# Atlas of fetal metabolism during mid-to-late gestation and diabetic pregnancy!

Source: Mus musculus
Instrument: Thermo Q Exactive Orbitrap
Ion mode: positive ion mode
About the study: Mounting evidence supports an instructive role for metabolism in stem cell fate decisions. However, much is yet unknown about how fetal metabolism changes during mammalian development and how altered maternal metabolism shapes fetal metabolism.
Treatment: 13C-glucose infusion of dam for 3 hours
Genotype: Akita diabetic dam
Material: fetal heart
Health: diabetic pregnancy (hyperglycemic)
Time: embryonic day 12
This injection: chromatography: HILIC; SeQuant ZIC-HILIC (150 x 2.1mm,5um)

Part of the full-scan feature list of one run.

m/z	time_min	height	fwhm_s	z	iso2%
364.1162	6.20	2.1e5	22	-	-
160.1390	6.20	1.7e5	16	-	-
160.1045	6.20	7.8e4	26	-	-
213.0632	6.20	6.4e4	22	-	-
157.0970	6.20	5.9e4	45	-	-
102.0917	6.20	5.7e4	32	-	-
122.0667	6.20	5.0e4	16	-	-
123.0404	6.20	4.2e4	64	-	-
357.2123	6.20	2.4e4	32	-	-
161.1301	6.26	1.4e5	26	-	-
160.1180	6.26	1.1e5	19	-	-
152.0471	6.26	9.7e4	1138	-	-
160.1602	6.26	9.5e4	26	-	-
385.1277	6.26	7.9e4	26	-	-
392.0949	6.26	5.1e4	32	-	-
155.1067	6.26	3.8e4	32	-	-
100.1121	6.26	3.4e4	38	-	-
166.0973	6.26	3.3e4	42	-	-
452.3206	6.26	3.1e4	89	-	-
85.0282	6.26	2.8e4	22	-	-
162.0820	6.31	2.4e5	32	-	-
130.1590	6.31	2.0e5	25	-	-
167.1540	6.31	1.4e5	29	-	-
563.5493	6.31	5.8e4	22	-	-
420.3179	6.31	3.4e4	155	-	-
332.0529	6.31	2.7e4	42	-	-
122.0458	6.31	2.6e4	22	-	-
284.2853	6.31	2.4e4	45	-	-
99.0556	6.31	1.9e4	26	-	-
162.1011	6.36	2.2e5	26	-	-
160.1270	6.36	2.1e5	22	-	-
258.1192	6.36	1.3e5	29	-	-
181.0080	6.36	1.1e5	19	-	-
160.1872	6.36	1.0e5	25	-	-
160.1463	6.36	8.8e4	22	-	-
221.0181	6.36	7.5e4	16	-	-
160.0781	6.36	7.4e4	22	-	-
163.1326	6.36	6.7e4	51	-	-
291.0209	6.36	6.3e4	19	-	-
183.0432	6.36	6.3e4	19	-	-
408.1650	6.36	6.1e4	16	-	-
162.1490	6.36	5.3e4	29	-	-
162.0697	6.36	4.1e4	19	-	-
162.1528	6.36	4.0e4	22	-	-
178.1071	6.36	3.5e4	26	-	-
362.1199	6.36	3.4e4	13	-	-
112.0759	6.36	2.7e4	35	-	-
284.2940	6.36	2.2e4	45	-	-
160.1566	6.41	2.3e5	26	-	-
269.0391	6.41	2.3e5	19	-	-
160.1125	6.41	1.8e5	19	-	-
262.1281	6.41	1.8e5	16	1	-
480.1273	6.41	8.4e4	16	-	-
350.1205	6.41	6.7e4	16	-	-
260.0736	6.41	6.3e4	26	-	-
192.1228	6.41	6.1e4	19	-	-
216.0628	6.41	4.6e4	16	-	-
164.0665	6.41	4.2e4	70	-	-
430.1246	6.41	3.5e4	13	-	-
302.0991	6.41	3.5e4	16	-	-
408.1430	6.47	9.5e4	22	-	-
210.0760	6.47	7.8e4	19	-	-
276.1953	6.47	5.5e4	244	-	-
220.0812	6.47	5.5e4	26	-	-
382.1997	6.47	5.0e4	48	-	-
352.1007	6.47	4.8e4	32	-	-
342.2014	6.47	4.8e4	32	-	-
238.0919	6.47	4.7e4	19	-	-
440.2049	6.47	3.9e4	38	-	-
344.0894	6.47	3.7e4	19	-	-
435.0780	6.47	3.6e4	16	-	-
170.1174	6.47	2.3e4	41	-	-
413.0967	6.52	1.0e5	19	-	-
220.1174	6.52	6.7e4	29	-	-
212.0134	6.52	6.1e4	51	-	-
195.0877	6.52	5.3e4	87	-	-
141.9989	6.52	5.2e4	16	-	-
118.1228	6.52	5.1e4	22	-	-
209.0726	6.52	4.4e4	19	-	-
155.0447	6.52	3.5e4	19	-	-
172.0965	6.52	3.0e4	38	-	-
390.1321	6.52	2.9e4	16	-	-
156.0289	6.52	2.8e4	32	-	-
205.0857	6.52	2.5e4	41	-	-
432.2366	6.52	2.3e4	38	-	-
80.9484	6.52	2.2e4	16	-	-
191.1104	6.52	2.0e4	29	-	-
150.0759	6.52	1.5e4	32	-	-
212.1035	6.58	9.2e4	51	-	-
322.1061	6.58	8.3e4	19	-	-
248.1123	6.58	6.0e4	19	-	-
356.0902	6.58	5.8e4	19	-	-
292.0349	6.58	5.4e4	22	-	-
543.1619	6.58	3.6e4	19	-	-
400.1162	6.58	3.6e4	26	-	-
212.1115	6.58	3.5e4	32	-	-
89.0350	6.58	3.3e4	23	-	-
243.1370	6.58	2.5e4	26	-	-
374.1009	6.58	2.4e4	16	-	-
225.0732	6.58	2.4e4	16	-	-
